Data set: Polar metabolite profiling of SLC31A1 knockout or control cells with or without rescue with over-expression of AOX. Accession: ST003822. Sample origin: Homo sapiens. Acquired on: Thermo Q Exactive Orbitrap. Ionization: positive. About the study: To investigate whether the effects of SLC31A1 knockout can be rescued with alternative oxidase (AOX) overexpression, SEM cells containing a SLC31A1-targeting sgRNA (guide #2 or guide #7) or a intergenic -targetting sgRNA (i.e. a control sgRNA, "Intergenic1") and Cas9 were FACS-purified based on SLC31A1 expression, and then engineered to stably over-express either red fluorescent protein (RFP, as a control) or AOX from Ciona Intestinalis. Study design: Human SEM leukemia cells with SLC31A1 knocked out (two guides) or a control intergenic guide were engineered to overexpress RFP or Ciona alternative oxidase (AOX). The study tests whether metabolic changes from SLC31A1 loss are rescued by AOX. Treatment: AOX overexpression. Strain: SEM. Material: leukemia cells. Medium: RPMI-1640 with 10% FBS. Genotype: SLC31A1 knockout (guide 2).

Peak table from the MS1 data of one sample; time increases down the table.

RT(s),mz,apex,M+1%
351,140.017,3.1e4,-
351,153.042,2.9e4,-
351,157.061,2.8e4,-
351,173.165,2.4e4,-
353,132.066,3.6e5,-
353,90.055,3.4e5,-
353,130.159,3.2e5,-
353,320.077,1.2e5,-
353,120.061,8.5e4,-
353,210.061,4.7e4,-
353,113.071,4.6e4,-
353,120.100,4.2e4,-
353,246.097,3.7e4,-
353,140.034,2.9e4,-
354,72.044,2.8e5,-
354,319.065,1.3e5,16
354,120.061,8.2e4,-
354,253.082,7.2e4,-
354,113.023,5.8e4,-
354,275.070,5.2e4,-
354,518.033,4.3e4,-
354,205.082,3.4e4,-
354,237.196,3.1e4,-
354,222.116,2.9e4,-
354,164.092,2.8e4,-
355,102.051,6.2e4,-
355,157.170,3.2e4,-
355,245.194,3.1e4,-
355,214.032,2.9e4,-
357,225.087,8.2e4,-
357,435.937,3.8e4,-
357,235.081,3.5e4,-
358,146.060,6.4e4,-
358,120.030,4.5e4,-
358,179.064,4.2e4,-
358,116.071,3.2e4,-
360,74.060,1.4e5,-
360,576.002,9.1e4,-
360,159.092,4.7e4,-
360,90.108,3.6e4,-
360,132.081,3.5e4,-
360,286.139,3.4e4,-
360,691.990,3.1e4,-
360,664.454,2.6e4,-
360,101.115,2.3e4,-
361,152.054,1.5e5,-
361,134.118,9.1e4,-
361,185.165,6.0e4,-
361,103.052,5.7e4,-
361,155.075,5.5e4,-
361,408.112,3.6e4,-
361,174.113,3.2e4,-
361,151.058,3.1e4,-
361,169.015,3.0e4,-
361,234.134,2.7e4,-
363,140.044,1.0e5,-
363,161.092,8.1e4,-
363,272.135,6.2e4,-
363,144.081,4.8e4,-
363,277.200,3.2e4,-
363,135.102,3.0e4,-
363,157.049,2.8e4,-
363,144.102,2.7e4,-
364,100.112,2.8e5,-
364,120.061,1.1e5,-
364,192.138,4.1e4,-
364,259.045,3.5e4,-
364,120.101,3.1e4,-
364,230.027,2.8e4,-
364,277.103,2.7e4,-
366,158.068,2.9e5,-
366,102.059,1.1e5,-
366,137.045,9.5e4,-
366,270.120,8.4e4,-
366,102.052,8.2e4,-
366,912.005,7.7e4,-
366,102.082,4.1e4,-
366,498.027,4.0e4,-
366,90.547,3.7e4,-
366,145.985,3.3e4,-
366,147.055,3.2e4,-
366,384.150,3.0e4,-
366,83.085,2.5e4,-
366,569.171,2.4e4,-
367,109.063,2.3e5,-
367,414.034,7.8e4,-
367,250.109,6.8e4,-
367,157.072,6.2e4,-
367,103.955,3.5e4,-
367,379.971,3.2e4,-
367,205.118,2.6e4,-
367,259.081,2.3e4,-
369,155.069,3.1e5,-
369,135.028,5.4e4,-
369,438.377,2.4e4,-
370,258.061,2.8e4,-
370,156.102,2.4e4,-
370,312.114,2.3e4,-
372,120.069,8.9e4,-
372,336.128,3.9e4,-
372,294.227,3.3e4,-
372,235.101,2.6e4,-
372,165.066,2.6e4,-
372,233.113,2.3e4,-
373,222.093,7.4e4,-
373,233.085,3.6e4,-
373,871.935,3.1e4,-
373,248.094,2.9e4,-
373,402.095,2.7e4,-
373,107.065,2.5e4,-
375,90.547,3.9e4,-
375,170.081,2.5e4,-
376,141.066,3.6e5,-
376,159.076,3.0e5,-
378,229.043,2.5e4,-
378,181.122,2.3e4,-
378,311.179,2.3e4,-
381,286.139,1.2e5,-
381,182.067,1.2e5,-
381,293.098,5.9e4,-
381,197.056,4.9e4,-
381,414.028,4.1e4,-
381,202.091,3.1e4,-
381,101.115,2.4e4,-
382,102.028,2.6e4,-
382,112.022,2.3e4,-
384,536.166,2.6e4,-
385,403.004,2.8e4,-
385,152.016,2.4e4,-
385,100.076,2.3e4,-
387,162.113,5.1e4,-
387,398.976,4.2e4,-
387,191.027,2.3e4,-
387,338.034,2.3e4,-
388,175.110,4.2e4,-
390,178.123,1.8e5,-
390,152.057,7.1e4,-
390,350.001,5.7e4,-
390,345.086,5.5e4,-
391,188.128,1.3e5,-
391,147.076,3.4e4,-
391,128.101,2.9e4,-
391,319.019,2.5e4,-
393,90.091,1.7e5,-
393,118.123,2.9e4,-
393,346.978,2.3e4,-
394,286.104,8.6e4,-
394,245.194,2.9e4,-
394,236.149,2.6e4,-
394,204.134,2.6e4,-
394,382.999,2.6e4,-
394,239.128,2.3e4,-
396,335.015,6.1e4,-
396,353.005,4.8e4,-
396,173.165,3.8e4,-
396,184.006,3.2e4,-
396,215.139,3.2e4,-
396,199.984,2.3e4,-
396,431.092,2.3e4,-
397,247.129,4.9e4,-
397,153.042,2.6e4,-
399,459.974,6.2e4,-
399,501.002,5.1e4,-
399,818.926,3.7e4,-
399,217.107,3.3e4,-
399,149.117,2.4e4,-
399,103.131,2.3e4,-
399,154.086,2.3e4,-
400,161.165,1.9e5,-
400,352.014,7.2e4,-
400,294.054,3.0e4,-
400,136.076,2.4e4,-
400,874.893,2.3e4,-
400,230.027,2.2e4,-
402,557.991,4.8e4,-
402,115.123,3.5e4,-
402,94.065,2.9e4,-
402,496.939,2.7e4,-
403,513.085,7.9e4,-
403,146.062,5.2e4,-
403,337.104,2.9e4,-
403,455.031,2.9e4,-
403,536.166,2.8e4,-
403,178.107,2.3e4,-
403,168.123,2.3e4,-
405,434.934,3.0e5,16
405,202.119,1.3e5,-
405,830.902,8.3e4,-
405,90.547,6.6e4,-
405,602.000,6.5e4,-
405,183.062,5.0e4,-
405,222.108,2.5e4,-
405,177.160,2.4e4,-
406,165.051,2.7e5,-
406,181.028,1.3e5,-
406,206.077,1.2e5,-
406,276.107,1.0e5,-
406,157.134,1.0e5,-
406,130.086,9.0e4,-
406,247.109,4.2e4,-
408,120.062,8.2e4,-
408,164.092,8.0e4,-
408,294.118,7.2e4,-
408,479.186,6.5e4,-
408,227.103,5.8e4,-
408,121.063,5.1e4,-
408,349.140,4.3e4,-
408,120.101,3.3e4,-
408,457.303,3.2e4,-
409,436.141,2.0e5,-
409,358.123,1.8e5,-
409,258.108,8.8e4,-
409,208.064,8.0e4,-
409,299.075,7.7e4,-
409,287.087,7.2e4,-
409,222.055,6.3e4,-
409,240.087,6.0e4,-
409,348.993,5.7e4,-
409,310.093,5.6e4,-
409,205.090,5.2e4,-
409,230.113,4.5e4,-
409,601.333,4.4e4,-
410,192.050,3.1e5,-
410,129.102,2.7e5,-
410,317.086,2.0e5,-
410,248.094,1.9e5,-
410,277.055,1.7e5,-
410,401.069,1.7e5,-
410,176.038,1.6e5,-
410,103.039,1.5e5,-
410,124.063,1.4e5,-
410,305.097,1.4e5,-
410,183.076,1.3e5,-
410,227.066,1.3e5,-
410,310.112,1.2e5,-
410,187.108,1.2e5,-
410,559.995,1.1e5,-
410,205.082,1.1e5,-
410,158.045,9.2e4,-
410,236.094,9.1e4,-
410,266.104,8.9e4,-
410,195.077,8.9e4,-
410,306.118,8.4e4,-
410,126.055,8.1e4,-
410,120.069,8.0e4,-
410,293.086,6.4e4,-
410,214.032,6.2e4,-
410,199.071,6.0e4,-
410,386.118,5.8e4,-
410,338.088,5.7e4,-
410,230.083,5.7e4,-
410,653.101,5.6e4,-
410,228.098,5.5e4,-
410,256.082,4.7e4,-
410,454.054,4.6e4,-
410,129.066,4.2e4,-
410,340.122,4.2e4,-
410,388.986,4.1e4,-
410,277.074,3.8e4,-
410,322.112,3.8e4,-
410,317.097,3.6e4,-
410,163.071,3.3e4,-
412,191.103,2.7e5,-
412,188.092,2.2e5,-
412,182.048,2.2e5,-
412,282.083,1.5e5,-
412,233.066,1.5e5,-
412,138.055,1.2e5,-
412,433.108,1.2e5,-
412,205.118,1.1e5,-
412,158.027,1.0e5,-
412,156.066,9.3e4,-
412,304.102,8.7e4,-
412,350.124,8.6e4,-
412,385.086,8.2e4,-
412,122.070,8.0e4,-
412,441.062,7.7e4,-
412,184.108,7.2e4,-
412,852.880,6.7e4,-
412,359.107,6.5e4,-
412,287.076,6.4e4,-
412,188.055,6.3e4,-
412,412.144,5.9e4,-
412,146.027,5.8e4,-
412,630.044,5.7e4,-
412,413.140,5.5e4,-
412,341.048,5.4e4,-
412,243.097,4.5e4,-
412,267.108,3.9e4,-
412,417.101,3.9e4,-
412,419.081,3.8e4,-
412,120.031,3.5e4,-
412,170.081,3.2e4,-
413,836.906,1.8e5,43
413,261.144,1.0e5,-
413,361.123,8.3e4,-
413,326.107,8.1e4,-
413,377.118,7.5e4,-
413,379.086,7.0e4,-
413,361.075,7.0e4,-
413,329.086,6.9e4,-
413,510.145,6.6e4,-
413,440.942,5.9e4,-
413,198.076,5.8e4,-
413,396.112,5.8e4,-
413,274.092,5.8e4,-
413,328.063,5.7e4,-
413,233.113,5.1e4,-
415,320.077,3.5e5,-
415,306.081,1.7e5,-
415,123.097,1.3e5,-
415,408.112,1.0e5,-
415,120.061,8.5e4,-
415,288.070,8.5e4,-
415,315.118,8.5e4,-
415,319.081,8.1e4,-
415,259.092,8.0e4,-
415,343.063,6.9e4,-
415,311.037,6.8e4,-
415,333.081,6.8e4,-
415,316.101,6.4e4,-
415,431.077,5.9e4,-
415,288.107,5.4e4,-
415,246.061,5.1e4,-
415,291.082,5.1e4,-
415,223.095,4.9e4,-
415,378.102,4.9e4,-
415,482.150,4.7e4,-
415,347.058,4.7e4,-
415,271.092,4.7e4,-
415,158.064,4.6e4,-
415,413.081,4.5e4,-
415,538.005,4.4e4,-
415,394.133,4.1e4,-
415,259.044,4.0e4,-
415,341.096,3.8e4,-
415,299.037,3.4e4,-
416,387.102,3.5e5,-
416,325.063,1.2e5,-
416,329.047,7.3e4,-
416,424.144,6.6e4,-
416,413.068,6.2e4,-
416,155.010,5.8e4,-
416,428.138,5.5e4,-
416,440.138,3.7e4,-
418,160.133,2.9e5,-
418,424.107,1.3e5,-
418,162.009,7.6e4,-
418,380.154,6.8e4,-
418,444.378,5.6e4,-
418,582.145,4.9e4,-
418,218.066,4.3e4,-
418,179.082,4.2e4,-
418,331.001,3.8e4,-
419,390.119,3.5e5,-
419,244.079,2.1e5,-
419,154.050,1.2e5,-
419,166.050,8.1e4,-
419,344.057,6.4e4,-
419,159.113,6.1e4,-
419,480.134,4.2e4,-
419,462.091,4.0e4,-
419,409.084,3.7e4,-
419,217.071,3.4e4,-
421,272.076,1.4e5,-
421,297.069,1.1e5,-
421,386.168,9.8e4,-
421,442.098,7.2e4,-
421,487.107,6.9e4,-
421,168.069,6.8e4,-
421,417.065,6.3e4,-
421,429.063,4.5e4,-
421,136.039,4.4e4,-
421,443.078,3.7e4,-
422,156.102,3.5e5,-
422,463.088,2.0e5,-
422,116.084,1.2e5,-
422,457.058,7.1e4,-
422,480.114,6.7e4,-
422,434.127,6.5e4,-
422,506.149,5.9e4,-
422,721.502,4.9e4,-
422,150.027,4.5e4,-
422,392.089,4.3e4,-
424,327.070,8.6e4,-
424,578.150,6.7e4,-
424,163.111,6.4e4,-
424,404.117,6.3e4,-
424,391.123,5.3e4,-
424,221.119,4.5e4,-
424,408.149,4.1e4,-
424,347.107,4.1e4,-
425,190.107,2.7e5,-
425,230.140,1.2e5,-
425,485.070,1.1e5,-
425,219.019,1.1e5,-
425,244.094,8.3e4,-
425,323.079,7.8e4,-
425,420.149,7.1e4,-
425,294.054,6.2e4,-
